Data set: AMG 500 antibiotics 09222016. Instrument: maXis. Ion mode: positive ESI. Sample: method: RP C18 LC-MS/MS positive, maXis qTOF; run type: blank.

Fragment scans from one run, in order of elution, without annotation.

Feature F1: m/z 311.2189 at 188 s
m/z 85.101 ... 0.12 | 88.077 ... 0.11 | 95.051 ... 0.19 | 149.022 ... 0.15 | 159.028 ... 0.19 | 221.894 ... 0.13 | 247.132 ... 0.15 | 278.113 ... 0.23 | 307.938 ... 0.12 | 311.219 ... 1.00

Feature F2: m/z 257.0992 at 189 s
m/z 85.091 ... 0.29 | 95.083 ... 0.22 | 109.104 ... 0.34 | 110.036 ... 0.23 | 145.102 ... 0.29 | 170.011 ... 0.27 | 176.925 ... 0.27 | 196.136 ... 0.28 | 239.148 ... 1.00 | 257.099 ... 0.80

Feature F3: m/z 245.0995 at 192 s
m/z 85.101 ... 0.03 | 88.076 ... 0.08 | 101.062 ... 0.04 | 106.089 ... 0.04 | 128.049 ... 0.03 | 135.970 ... 0.03 | 177.975 ... 0.03 | 228.232 ... 0.04 | 243.285 ... 0.05 | 245.098 ... 1.00

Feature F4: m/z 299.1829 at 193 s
m/z 81.067 ... 0.06 | 117.093 ... 0.08 | 121.104 ... 0.06 | 123.119 ... 0.07 | 127.152 ... 0.05 | 175.084 ... 0.05 | 237.111 ... 0.06 | 257.244 ... 0.10 | 293.804 ... 0.06 | 299.184 ... 1.00

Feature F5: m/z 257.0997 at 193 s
m/z 85.067 ... 0.12 | 89.061 ... 0.16 | 95.084 ... 0.08 | 97.100 ... 0.05 | 121.026 ... 0.10 | 144.954 ... 0.11 | 255.157 ... 0.13 | 257.099 ... 1.00

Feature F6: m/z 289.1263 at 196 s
m/z 113.058 ... 0.07 | 113.135 ... 0.11 | 127.113 ... 0.07 | 145.053 ... 0.12 | 149.095 ... 0.11 | 193.136 ... 0.11 | 227.203 ... 0.37 | 255.835 ... 0.09 | 287.116 ... 0.50 | 289.127 ... 1.00

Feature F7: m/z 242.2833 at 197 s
m/z 107.083 ... 0.05 | 125.129 ... 0.06 | 141.078 ... 0.14 | 177.116 ... 0.26 | 180.906 ... 0.08 | 181.878 ... 0.11 | 205.008 ... 0.14 | 223.025 ... 0.10 | 223.169 ... 0.13 | 242.283 ... 1.00

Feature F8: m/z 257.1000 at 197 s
m/z 84.962 ... 0.18 | 102.086 ... 0.12 | 133.084 ... 0.12 | 137.019 ... 0.12 | 137.097 ... 0.16 | 177.108 ... 0.12 | 193.139 ... 0.16 | 212.003 ... 0.17 | 239.146 ... 0.27 | 257.099 ... 1.00

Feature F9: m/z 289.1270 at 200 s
m/z 121.101 ... 0.10 | 176.896 ... 0.12 | 193.138 ... 0.10 | 213.122 ... 0.12 | 217.768 ... 0.11 | 227.198 ... 0.64 | 228.212 ... 0.14 | 269.976 ... 0.10 | 287.122 ... 0.19 | 289.128 ... 1.00

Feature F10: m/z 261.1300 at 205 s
m/z 97.028 ... 0.08 | 133.100 ... 0.08 | 160.951 ... 0.10 | 168.852 ... 0.14 | 187.025 ... 0.12 | 187.981 ... 0.15 | 215.935 ... 0.08 | 243.153 ... 0.15 | 259.107 ... 0.11 | 261.129 ... 1.00

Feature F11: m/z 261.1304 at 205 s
m/z 80.949 ... 0.03 | 83.051 ... 0.02 | 135.114 ... 0.03 | 168.975 ... 0.03 | 169.977 ... 0.02 | 181.047 ... 0.02 | 222.972 ... 0.03 | 257.973 ... 0.04 | 259.114 ... 0.15 | 261.129 ... 1.00

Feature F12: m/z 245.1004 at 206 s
m/z 125.083 ... 0.05 | 154.985 ... 0.07 | 159.104 ... 0.07 | 188.926 ... 0.07 | 201.185 ... 0.06 | 210.912 ... 0.07 | 219.933 ... 0.07 | 238.917 ... 0.08 | 245.099 ... 1.00

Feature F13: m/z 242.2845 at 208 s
m/z 136.964 ... 0.07 | 162.992 ... 0.07 | 163.084 ... 0.08 | 182.933 ... 0.07 | 225.056 ... 0.05 | 226.183 ... 0.10 | 242.287 ... 1.00

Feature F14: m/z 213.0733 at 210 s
m/z 89.060 ... 0.21 | 90.063 ... 0.11 | 129.936 ... 0.15 | 133.092 ... 0.19 | 134.972 ... 0.13 | 184.929 ... 0.12 | 195.122 ... 0.32 | 195.146 ... 0.10 | 196.132 ... 0.10 | 213.074 ... 1.00

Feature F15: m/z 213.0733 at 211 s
m/z 79.055 ... 0.14 | 89.057 ... 0.08 | 108.916 ... 0.08 | 141.001 ... 0.09 | 149.939 ... 0.18 | 162.012 ... 0.20 | 177.110 ... 0.08 | 190.966 ... 0.10 | 195.119 ... 0.20 | 213.074 ... 1.00

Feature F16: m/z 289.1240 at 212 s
m/z 93.069 ... 0.11 | 166.100 ... 0.09 | 202.164 ... 0.11 | 207.054 ... 0.12 | 226.158 ... 0.10 | 226.221 ... 0.10 | 227.197 ... 0.36 | 266.951 ... 0.14 | 287.116 ... 0.19 | 289.124 ... 1.00

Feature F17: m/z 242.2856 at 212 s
m/z 85.099 ... 0.73 | 99.116 ... 0.98 | 120.982 ... 0.83 | 176.990 ... 0.98 | 200.960 ... 0.85 | 226.896 ... 1.00 | 239.906 ... 0.54

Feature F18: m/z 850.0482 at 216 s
m/z 212.913 ... 0.05 | 245.934 ... 0.11 | 246.924 ... 0.06 | 543.964 ... 0.06 | 563.959 ... 0.08 | 675.975 ... 0.13 | 808.000 ... 1.00 | 809.005 ... 0.14 | 810.004 ... 0.07 | 850.055 ... 0.06

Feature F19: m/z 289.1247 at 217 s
m/z 97.068 ... 0.24 | 115.074 ... 0.15 | 175.145 ... 0.16 | 208.113 ... 0.15 | 213.125 ... 0.17 | 227.200 ... 0.21 | 251.034 ... 0.16 | 287.113 ... 0.15 | 287.150 ... 0.19 | 289.125 ... 1.00

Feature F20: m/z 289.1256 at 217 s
m/z 85.100 ... 0.13 | 227.202 ... 0.21 | 229.017 ... 0.12 | 229.082 ... 0.10 | 247.724 ... 0.12 | 248.862 ... 0.10 | 253.130 ... 0.13 | 264.071 ... 0.10 | 267.932 ... 0.09 | 289.128 ... 1.00

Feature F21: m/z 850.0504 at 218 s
m/z 245.934 ... 0.05 | 246.920 ... 0.05 | 247.934 ... 0.11 | 248.915 ... 0.05 | 431.947 ... 0.05 | 675.981 ... 0.11 | 808.002 ... 1.00 | 809.004 ... 0.13 | 810.007 ... 0.07 | 850.044 ... 0.20

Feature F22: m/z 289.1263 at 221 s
m/z 98.956 ... 0.15 | 110.105 ... 0.14 | 147.085 ... 0.16 | 171.078 ... 0.14 | 191.873 ... 0.14 | 227.194 ... 0.45 | 228.201 ... 0.22 | 229.915 ... 0.15 | 287.109 ... 0.34 | 289.128 ... 1.00

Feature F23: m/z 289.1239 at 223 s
m/z 101.058 ... 0.13 | 107.082 ... 0.11 | 113.061 ... 0.31 | 114.069 ... 0.14 | 151.116 ... 0.11 | 166.095 ... 0.13 | 227.199 ... 0.58 | 255.916 ... 0.12 | 287.114 ... 0.21 | 289.125 ... 1.00

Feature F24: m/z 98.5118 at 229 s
m/z 74.937 ... 0.08 | 80.970 ... 0.14 | 87.004 ... 0.57 | 88.025 ... 0.17 | 95.008 ... 0.17 | 96.010 ... 1.00 | 96.040 ... 0.22

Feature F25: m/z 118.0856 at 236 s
m/z 94.944 ... 0.07 | 118.085 ... 1.00

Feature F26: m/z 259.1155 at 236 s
m/z 163.074 ... 0.05 | 171.939 ... 0.03 | 195.967 ... 0.03 | 202.133 ... 0.05 | 229.931 ... 0.03 | 236.198 ... 0.04 | 240.263 ... 0.03 | 243.208 ... 0.03 | 257.104 ... 0.03 | 259.114 ... 1.00

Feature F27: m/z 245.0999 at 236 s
m/z 124.086 ... 0.11 | 144.090 ... 0.05 | 243.290 ... 0.06 | 245.101 ... 1.00

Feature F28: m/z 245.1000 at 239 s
m/z 80.949 ... 0.08 | 85.061 ... 0.06 | 121.104 ... 0.08 | 140.898 ... 0.05 | 167.027 ... 0.08 | 226.147 ... 0.08 | 243.273 ... 0.06 | 245.099 ... 1.00

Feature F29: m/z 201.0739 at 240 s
m/z 87.034 ... 0.10 | 102.948 ... 0.08 | 125.070 ... 0.08 | 132.095 ... 0.09 | 135.947 ... 0.09 | 146.960 ... 0.17 | 155.972 ... 0.12 | 193.988 ... 0.11 | 196.130 ... 0.08 | 201.072 ... 1.00

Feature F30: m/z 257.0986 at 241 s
m/z 121.962 ... 0.15 | 133.085 ... 0.53 | 135.078 ... 0.18 | 178.018 ... 0.22 | 208.061 ... 0.26 | 210.979 ... 0.25 | 225.948 ... 0.18 | 233.935 ... 0.25 | 234.905 ... 0.17 | 257.098 ... 1.00

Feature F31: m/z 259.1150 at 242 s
m/z 103.073 ... 0.03 | 163.032 ... 0.02 | 188.066 ... 0.03 | 208.883 ... 0.04 | 230.244 ... 0.03 | 232.044 ... 0.03 | 252.960 ... 0.02 | 254.894 ... 0.03 | 256.904 ... 0.03 | 259.115 ... 1.00

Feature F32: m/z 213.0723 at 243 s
m/z 102.053 ... 0.10 | 121.064 ... 0.08 | 149.938 ... 0.08 | 152.112 ... 0.11 | 162.009 ... 0.06 | 177.111 ... 0.15 | 195.121 ... 0.26 | 204.944 ... 0.08 | 210.934 ... 0.12 | 213.071 ... 1.00

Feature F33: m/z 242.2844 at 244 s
m/z 85.100 ... 0.19 | 109.063 ... 0.11 | 119.085 ... 0.08 | 149.964 ... 0.09 | 193.912 ... 0.05 | 210.002 ... 0.11 | 242.287 ... 1.00

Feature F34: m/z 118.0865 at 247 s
m/z 104.938 ... 0.02 | 118.086 ... 1.00

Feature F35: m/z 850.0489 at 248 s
m/z 227.930 ... 0.04 | 243.945 ... 0.04 | 245.939 ... 0.13 | 299.923 ... 0.05 | 359.951 ... 0.05 | 543.951 ... 0.05 | 675.984 ... 0.11 | 808.000 ... 1.00 | 808.999 ... 0.15 | 850.047 ... 0.13

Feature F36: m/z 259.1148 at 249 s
m/z 75.094 ... 0.04 | 111.113 ... 0.06 | 178.127 ... 0.05 | 213.074 ... 0.02 | 257.097 ... 0.10 | 257.138 ... 0.05 | 257.247 ... 0.05 | 259.116 ... 1.00

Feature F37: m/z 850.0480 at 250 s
m/z 175.993 ... 0.05 | 243.936 ... 0.06 | 245.936 ... 0.06 | 319.933 ... 0.06 | 523.942 ... 0.06 | 675.973 ... 0.12 | 676.976 ... 0.04 | 808.002 ... 1.00 | 809.016 ... 0.09 | 850.043 ... 0.12

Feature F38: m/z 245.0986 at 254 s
m/z 107.085 ... 0.04 | 124.084 ... 0.14 | 139.868 ... 0.08 | 212.938 ... 0.05 | 221.029 ... 0.04 | 226.174 ... 0.06 | 243.083 ... 0.02 | 243.281 ... 0.06 | 245.098 ... 1.00

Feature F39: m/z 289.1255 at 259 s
m/z 162.097 ... 0.13 | 227.200 ... 0.21 | 228.208 ... 0.12 | 244.129 ... 0.09 | 246.947 ... 0.12 | 264.885 ... 0.13 | 265.940 ... 0.06 | 287.117 ... 0.17 | 287.184 ... 0.09 | 289.125 ... 1.00

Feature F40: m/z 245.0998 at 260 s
m/z 95.085 ... 0.04 | 97.990 ... 0.04 | 124.086 ... 0.11 | 164.150 ... 0.05 | 203.995 ... 0.05 | 230.748 ... 0.08 | 233.058 ... 0.05 | 245.099 ... 1.00

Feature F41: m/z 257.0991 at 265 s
m/z 132.967 ... 1.00 | 140.874 ... 0.39 | 174.901 ... 0.84 | 222.898 ... 0.53 | 225.094 ... 0.47 | 226.883 ... 0.61 | 239.144 ... 0.59 | 239.223 ... 0.37 | 251.951 ... 0.67

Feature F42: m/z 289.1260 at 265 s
m/z 83.087 ... 0.06 | 95.086 ... 0.09 | 133.100 ... 0.05 | 139.008 ... 0.05 | 167.117 ... 0.06 | 169.107 ... 0.05 | 227.198 ... 0.31 | 254.954 ... 0.07 | 287.109 ... 0.19 | 289.128 ... 1.00

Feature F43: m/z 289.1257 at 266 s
m/z 113.061 ... 0.19 | 135.121 ... 0.11 | 145.965 ... 0.13 | 193.915 ... 0.11 | 227.204 ... 0.25 | 228.208 ... 0.09 | 266.891 ... 0.17 | 287.113 ... 0.44 | 287.255 ... 0.13 | 289.124 ... 1.00

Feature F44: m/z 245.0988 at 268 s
m/z 124.088 ... 0.15 | 228.932 ... 0.09 | 243.289 ... 0.05 | 245.101 ... 1.00

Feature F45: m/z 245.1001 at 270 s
m/z 147.079 ... 0.08 | 172.979 ... 0.05 | 180.174 ... 0.05 | 184.167 ... 0.07 | 197.987 ... 0.09 | 203.895 ... 0.10 | 209.818 ... 0.11 | 238.919 ... 0.07 | 245.098 ... 1.00

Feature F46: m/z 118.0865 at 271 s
m/z 116.971 ... 0.29 | 118.087 ... 1.00

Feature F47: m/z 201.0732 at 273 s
m/z 153.956 ... 0.07 | 156.987 ... 0.18 | 171.148 ... 0.11 | 176.972 ... 0.07 | 178.130 ... 0.05 | 183.080 ... 0.08 | 187.117 ... 0.09 | 199.170 ... 0.12 | 201.074 ... 1.00

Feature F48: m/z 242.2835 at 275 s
m/z 83.087 ... 0.05 | 85.097 ... 0.05 | 105.999 ... 0.04 | 135.078 ... 0.06 | 164.972 ... 0.04 | 213.943 ... 0.07 | 224.126 ... 0.03 | 238.833 ... 0.03 | 242.286 ... 1.00

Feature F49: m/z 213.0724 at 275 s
m/z 117.995 ... 0.27 | 121.100 ... 0.25 | 125.098 ... 0.29 | 132.961 ... 0.29 | 151.094 ... 0.20 | 153.067 ... 0.20 | 166.927 ... 0.22 | 195.122 ... 0.46 | 206.937 ... 0.24 | 213.075 ... 1.00

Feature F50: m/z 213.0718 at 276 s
m/z 89.057 ... 0.09 | 117.927 ... 0.12 | 153.127 ... 0.19 | 195.122 ... 0.10 | 213.072 ... 1.00

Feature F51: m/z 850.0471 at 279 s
m/z 175.988 ... 0.03 | 183.958 ... 0.04 | 243.942 ... 0.06 | 245.939 ... 0.08 | 246.917 ... 0.03 | 543.959 ... 0.03 | 675.985 ... 0.09 | 807.999 ... 1.00 | 809.005 ... 0.16 | 850.046 ... 0.15

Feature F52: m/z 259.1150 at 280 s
m/z 80.946 ... 0.04 | 89.060 ... 0.03 | 127.109 ... 0.02 | 166.891 ... 0.02 | 187.923 ... 0.03 | 220.202 ... 0.02 | 230.247 ... 0.02 | 240.221 ... 0.03 | 259.114 ... 1.00

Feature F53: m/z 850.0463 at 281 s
m/z 212.914 ... 0.05 | 234.963 ... 0.07 | 243.942 ... 0.06 | 245.937 ... 0.11 | 299.925 ... 0.05 | 319.933 ... 0.05 | 675.982 ... 0.08 | 808.002 ... 1.00 | 809.011 ... 0.13 | 850.043 ... 0.14

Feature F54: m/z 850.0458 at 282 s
m/z 244.925 ... 0.06 | 245.937 ... 0.16 | 246.925 ... 0.07 | 247.931 ... 0.07 | 563.973 ... 0.05 | 655.977 ... 0.10 | 675.983 ... 0.10 | 808.001 ... 1.00 | 808.993 ... 0.23 | 850.042 ... 0.08

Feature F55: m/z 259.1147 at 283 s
m/z 128.966 ... 0.05 | 144.899 ... 0.05 | 154.098 ... 0.04 | 193.909 ... 0.06 | 199.165 ... 0.05 | 208.885 ... 0.05 | 219.937 ... 0.05 | 254.884 ... 0.04 | 257.189 ... 0.05 | 259.115 ... 1.00

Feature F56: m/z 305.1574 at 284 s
m/z 80.945 ... 0.10 | 98.984 ... 0.10 | 123.884 ... 0.14 | 193.081 ... 0.10 | 199.176 ... 0.10 | 256.238 ... 0.13 | 287.234 ... 0.09 | 303.140 ... 0.53 | 303.310 ... 0.13 | 305.155 ... 1.00

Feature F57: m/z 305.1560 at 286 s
m/z 89.060 ... 0.09 | 132.152 ... 0.12 | 136.116 ... 0.13 | 198.177 ... 0.09 | 199.167 ... 0.13 | 210.923 ... 0.10 | 240.880 ... 0.08 | 241.865 ... 0.11 | 303.140 ... 0.67 | 305.157 ... 1.00

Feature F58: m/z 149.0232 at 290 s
m/z 121.029 ... 0.35 | 149.023 ... 1.00

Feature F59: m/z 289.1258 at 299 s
m/z 87.041 ... 0.09 | 139.114 ... 0.08 | 163.147 ... 0.08 | 227.198 ... 0.11 | 228.204 ... 0.12 | 235.183 ... 0.11 | 235.229 ... 0.08 | 287.102 ... 0.21 | 287.172 ... 0.29 | 289.129 ... 1.00

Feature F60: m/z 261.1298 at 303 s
m/z 95.086 ... 0.03 | 184.887 ... 0.04 | 186.125 ... 0.03 | 215.082 ... 0.03 | 228.111 ... 0.04 | 250.907 ... 0.04 | 254.886 ... 0.03 | 259.084 ... 0.05 | 259.114 ... 0.06 | 261.131 ... 1.00
